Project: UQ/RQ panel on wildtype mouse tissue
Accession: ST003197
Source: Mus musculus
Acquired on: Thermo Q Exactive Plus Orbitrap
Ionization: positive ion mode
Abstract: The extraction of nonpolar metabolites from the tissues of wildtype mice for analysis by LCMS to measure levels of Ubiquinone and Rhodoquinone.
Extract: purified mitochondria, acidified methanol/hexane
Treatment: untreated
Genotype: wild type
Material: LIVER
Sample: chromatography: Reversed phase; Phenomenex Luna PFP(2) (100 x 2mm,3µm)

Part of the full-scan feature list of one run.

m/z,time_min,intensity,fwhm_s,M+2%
804.545,10.95,5.1e4,5,-
853.566,10.95,2.4e4,1,-
770.441,10.95,2.1e4,10,-
867.456,10.95,3.7e4,22,-
858.541,10.95,2.5e4,1,-
844.448,10.95,1.8e4,2,-
874.506,10.95,2.1e4,1,-
795.583,10.95,1.9e4,2,-
882.516,10.96,3.8e4,2,-
862.550,10.96,3.2e4,4,-
716.318,10.96,2.2e4,15,-
865.453,10.96,2.0e4,2,-
856.436,10.96,3.3e4,12,-
864.425,10.96,3.3e4,7,-
819.447,10.97,2.4e4,8,-
853.554,10.97,2.0e4,4,-
857.518,10.97,1.9e4,2,-
850.466,10.97,3.3e4,2,-
943.485,10.97,8.1e4,10,-
844.463,10.97,1.9e4,8,-
832.443,10.98,2.3e4,4,-
842.447,10.98,3.4e4,7,-
917.461,10.98,4.3e4,9,-
796.444,10.98,8.1e4,9,-
945.494,10.98,5.4e4,9,32
858.430,10.98,3.2e4,6,-
908.510,10.98,3.1e4,5,-
926.540,10.98,1.9e4,1,-
944.491,10.99,5.6e4,10,-
892.450,10.99,3.1e4,6,-
821.448,10.99,6.8e4,12,-
804.545,10.99,5.1e4,2,-
915.451,10.99,4.4e4,11,-
774.432,10.99,4.0e4,7,-
891.429,10.99,2.6e4,1,-
804.570,11.00,3.6e4,2,-
759.222,11.00,2.1e4,48,-
901.553,11.00,1.9e4,23,-
798.450,11.00,8.6e4,8,-
814.678,11.00,3.9e4,3,-
868.459,11.00,3.1e4,6,-
849.471,11.00,2.5e4,17,-
825.459,11.00,4.7e4,9,-
846.459,11.00,4.0e4,9,99
801.461,11.00,2.8e4,4,-
740.797,11.00,2.1e4,6,-
907.525,11.00,3.3e4,1,-
853.572,11.00,2.1e4,2,-
865.453,11.00,1.9e4,3,-
773.442,11.01,6.7e4,9,-
918.466,11.01,2.8e4,8,-
864.448,11.01,2.4e4,3,-
775.433,11.02,2.1e4,5,-
857.517,11.02,1.8e4,3,-
826.457,11.02,3.6e4,10,-
833.441,11.02,2.4e4,9,-
916.450,11.02,3.3e4,10,-
755.555,11.02,2.7e4,2,-
851.489,11.03,2.1e4,14,-
891.453,11.03,2.2e4,2,-
804.545,11.03,4.6e4,1,-
869.461,11.03,2.7e4,6,-
857.532,11.03,2.6e4,5,-
853.553,11.04,2.6e4,2,-
800.463,11.04,5.7e4,9,-
894.467,11.04,1.9e4,5,-
856.451,11.04,2.4e4,4,-
827.485,11.04,2.1e4,5,-
869.452,11.05,2.5e4,1,-
867.453,11.05,3.1e4,3,-
858.531,11.06,2.4e4,1,-
805.550,11.06,2.2e4,2,-
853.573,11.06,2.7e4,1,-
835.599,11.06,6.6e4,1,-
848.458,11.06,3.7e4,13,-
864.424,11.06,2.9e4,2,-
869.467,11.06,1.9e4,3,-
907.515,11.07,3.6e4,6,-
829.557,11.07,3.1e4,14,-
865.454,11.07,2.4e4,8,-
874.504,11.07,2.2e4,2,-
863.544,11.07,2.0e4,2,-
892.461,11.07,2.2e4,2,-
814.678,11.08,4.0e4,2,-
858.541,11.08,2.6e4,2,-
835.624,11.09,8.0e4,1,-
851.487,11.09,2.7e4,2,-
940.474,11.09,2.1e4,3,-
800.473,11.09,5.2e4,7,-
814.703,11.09,4.5e4,1,-
868.455,11.09,2.8e4,2,-
772.448,11.10,2.5e4,1,-
857.520,11.10,2.4e4,4,-
799.456,11.10,2.3e4,4,-
897.471,11.10,3.1e4,9,-
880.579,11.10,2.1e4,10,-
868.472,11.10,1.8e4,1,-
867.449,11.11,2.8e4,3,-
821.592,11.11,2.4e4,24,-
853.572,11.11,2.2e4,2,-
872.475,11.11,2.0e4,29,-
864.451,11.11,2.8e4,3,-
857.532,11.11,2.7e4,3,-
772.595,11.11,3.5e4,2,-
864.424,11.11,2.8e4,4,-
795.565,11.11,2.6e4,14,-
817.449,11.12,2.0e4,4,-
944.484,11.12,2.6e4,3,-
908.534,11.12,2.6e4,2,-
815.702,11.12,2.3e4,3,-
928.775,11.13,3.5e4,1,-
915.460,11.13,2.2e4,9,-
873.533,11.13,2.1e4,1,-
804.495,11.14,6.9e4,13,-
899.496,11.14,2.6e4,17,-
761.466,11.14,2.1e4,4,-
907.511,11.14,4.1e4,3,-
891.598,11.14,2.1e4,1,-
923.501,11.15,3.3e4,16,-
803.485,11.15,2.0e4,14,-
926.521,11.15,3.2e4,8,-
865.445,11.15,2.2e4,1,-
862.551,11.15,3.6e4,14,-
814.678,11.15,4.0e4,2,-
827.494,11.15,2.0e4,6,-
829.547,11.16,2.9e4,2,-
815.692,11.16,2.3e4,9,-
853.564,11.16,2.1e4,2,-
912.551,11.16,1.8e4,10,-
851.481,11.16,3.5e4,13,-
864.449,11.16,2.3e4,1,-
742.261,11.16,2.3e4,10,-
928.754,11.17,3.2e4,3,-
771.573,11.17,3.0e4,15,-
873.539,11.17,1.9e4,1,-
802.465,11.17,3.7e4,11,-
857.518,11.18,2.6e4,9,-
898.486,11.18,2.0e4,9,-
858.532,11.18,3.5e4,6,-
614.529,11.18,2.4e4,2,-
839.564,11.18,2.3e4,9,-
800.480,11.19,3.8e4,1,-
816.579,11.19,4.1e4,3,-
897.473,11.19,3.2e4,2,-
817.450,11.19,2.4e4,14,-
819.452,11.19,1.9e4,22,-
742.261,11.20,2.2e4,3,-
874.506,11.20,2.3e4,1,-
865.455,11.20,2.1e4,12,-
943.489,11.21,2.4e4,3,-
795.574,11.21,1.9e4,1,-
824.464,11.21,3.3e4,10,-
900.571,11.21,3.0e4,5,-
913.455,11.21,2.0e4,5,-
858.529,11.22,3.2e4,1,-
873.531,11.22,1.9e4,5,-
614.528,11.22,2.7e4,1,-
924.502,11.23,1.8e4,10,-
839.559,11.23,2.6e4,3,-
864.453,11.23,2.2e4,1,-
897.480,11.23,2.2e4,1,-
821.444,11.24,2.6e4,1,-
816.554,11.24,3.4e4,4,-
912.554,11.24,1.8e4,3,-
873.544,11.25,2.0e4,3,-
840.426,11.25,3.1e4,4,-
874.532,11.25,2.4e4,3,-
862.558,11.25,3.2e4,1,-
856.442,11.25,2.9e4,9,-
908.532,11.25,2.5e4,4,-
907.511,11.25,3.7e4,13,-
830.550,11.25,2.1e4,1,-
908.520,11.26,2.6e4,3,-
913.434,11.26,2.4e4,2,-
864.451,11.26,2.4e4,1,-
805.550,11.26,3.0e4,2,-
820.593,11.27,3.7e4,9,-
897.473,11.27,2.6e4,3,-
802.479,11.27,3.3e4,2,-
900.567,11.27,2.9e4,1,-
820.602,11.28,3.2e4,2,-
912.570,11.28,2.5e4,3,-
804.496,11.28,5.0e4,1,-
818.430,11.28,2.9e4,11,-
854.576,11.28,2.2e4,3,-
814.703,11.29,4.6e4,3,-
848.459,11.29,2.5e4,2,-
862.549,11.29,3.5e4,9,-
912.555,11.29,2.5e4,3,-
843.463,11.29,2.4e4,23,-
830.537,11.30,2.1e4,2,-
863.560,11.30,2.3e4,6,-
839.565,11.30,2.0e4,4,-
897.484,11.31,2.2e4,4,-
821.442,11.32,2.6e4,4,-
857.524,11.32,2.6e4,7,-
815.554,11.32,2.8e4,16,-
839.558,11.32,2.3e4,5,-
840.448,11.33,2.3e4,9,-
822.608,11.33,1.9e4,2,-
900.547,11.33,2.9e4,3,-
874.526,11.33,2.1e4,3,-
873.538,11.34,2.0e4,7,-
805.545,11.34,2.5e4,2,-
926.526,11.35,2.5e4,9,-
777.540,11.35,2.1e4,11,-
773.590,11.35,1.9e4,5,-
851.491,11.35,2.6e4,4,-
891.598,11.35,2.1e4,2,-
802.466,11.36,2.2e4,1,-
864.448,11.36,2.4e4,2,-
704.511,11.36,2.3e4,2,-
908.518,11.36,2.5e4,4,-
882.501,11.36,3.1e4,1,-
821.444,11.36,2.5e4,2,-
931.527,11.36,2.1e4,25,-
900.550,11.37,2.6e4,1,-
802.487,11.37,2.0e4,2,-
874.506,11.37,2.2e4,2,-
897.470,11.37,2.4e4,3,-
901.577,11.37,2.0e4,1,-
822.443,11.37,2.9e4,6,-
864.426,11.39,2.8e4,9,-
900.549,11.39,2.5e4,1,-
874.528,11.39,2.1e4,2,-
830.539,11.39,1.9e4,3,-
851.475,11.40,2.1e4,1,-
776.545,11.40,4.5e4,25,-
821.443,11.40,2.6e4,1,-
820.602,11.41,3.7e4,2,-
816.555,11.41,3.0e4,7,-
818.577,11.41,2.5e4,32,-
818.428,11.43,2.4e4,2,-
704.514,11.43,2.3e4,2,-
851.475,11.43,2.2e4,1,-
839.565,11.43,2.1e4,5,-
830.538,11.44,1.8e4,1,-
907.507,11.44,2.9e4,3,-
880.605,11.44,2.5e4,2,-
864.449,11.44,2.1e4,3,-
931.535,11.44,2.1e4,6,-
857.518,11.44,2.0e4,3,-
818.590,11.45,2.1e4,1,-
851.485,11.46,2.2e4,4,-
858.521,11.46,3.8e4,1,-
897.483,11.46,2.0e4,5,-
931.523,11.46,2.0e4,2,-
873.536,11.46,2.1e4,2,-
840.576,11.47,1.9e4,3,-
926.520,11.48,2.8e4,1,-
900.550,11.48,3.0e4,2,-
802.470,11.48,1.9e4,1,-
